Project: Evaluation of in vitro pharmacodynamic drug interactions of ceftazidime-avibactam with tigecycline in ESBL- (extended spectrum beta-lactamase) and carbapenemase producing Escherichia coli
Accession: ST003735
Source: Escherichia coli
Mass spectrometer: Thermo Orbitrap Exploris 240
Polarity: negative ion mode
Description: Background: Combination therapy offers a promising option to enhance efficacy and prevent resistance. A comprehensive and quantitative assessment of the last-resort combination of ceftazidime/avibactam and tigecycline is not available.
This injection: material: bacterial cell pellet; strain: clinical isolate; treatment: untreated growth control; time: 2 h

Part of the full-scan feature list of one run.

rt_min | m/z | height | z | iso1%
2.31 | 233.9726 | 7.4e4 | - | -
2.32 | 197.0431 | 3.6e5 | 1 | 6
2.32 | 121.0297 | 2.3e5 | - | -
2.32 | 170.0241 | 9.5e4 | - | -
2.34 | 132.8680 | 8.2e5 | - | -
2.34 | 136.8634 | 2.2e5 | - | -
2.35 | 179.0383 | 1.2e5 | 1 | 12
2.37 | 145.0522 | 1.2e5 | - | -
2.37 | 107.0365 | 1.2e5 | - | -
2.37 | 132.0569 | 9.3e4 | - | -
2.37 | 107.0445 | 8.9e4 | - | -
2.37 | 65.9986 | 7.7e4 | - | -
2.37 | 118.0412 | 7.1e4 | - | -
2.37 | 130.0413 | 6.9e4 | - | -
2.40 | 61.0182 | 2.2e6 | - | -
2.40 | 131.0715 | 5.2e5 | - | -
2.40 | 136.8634 | 2.5e5 | - | -
2.40 | 121.0297 | 2.4e5 | - | -
2.42 | 106.0412 | 1.5e6 | - | -
2.42 | 171.8320 | 1.7e5 | - | -
2.42 | 130.0412 | 6.9e4 | - | -
2.43 | 134.8948 | 3.5e5 | - | -
2.44 | 329.0855 | 1.7e6 | 1 | 10
2.44 | 266.0896 | 1.1e6 | 1 | 9
2.44 | 312.0952 | 5.2e5 | 1 | 13
2.44 | 84.9513 | 1.2e5 | - | -
2.45 | 82.9542 | 3.4e5 | - | -
2.46 | 121.0296 | 2.7e5 | - | -
2.46 | 179.0383 | 1.3e5 | - | -
2.51 | 106.0412 | 1.1e6 | - | -
2.54 | 133.9919 | 4.2e5 | - | -
2.54 | 179.0384 | 1.3e5 | - | -
2.55 | 136.8633 | 2.1e5 | - | -
2.57 | 167.8369 | 5.5e5 | - | -
2.58 | 146.9661 | 6.0e5 | - | -
2.58 | 171.8320 | 2.0e5 | - | -
2.59 | 172.8302 | 1.1e5 | - | -
2.60 | 83.0252 | 5.8e5 | - | -
2.60 | 66.0098 | 8.4e4 | - | -
2.62 | 107.0365 | 8.1e4 | - | -
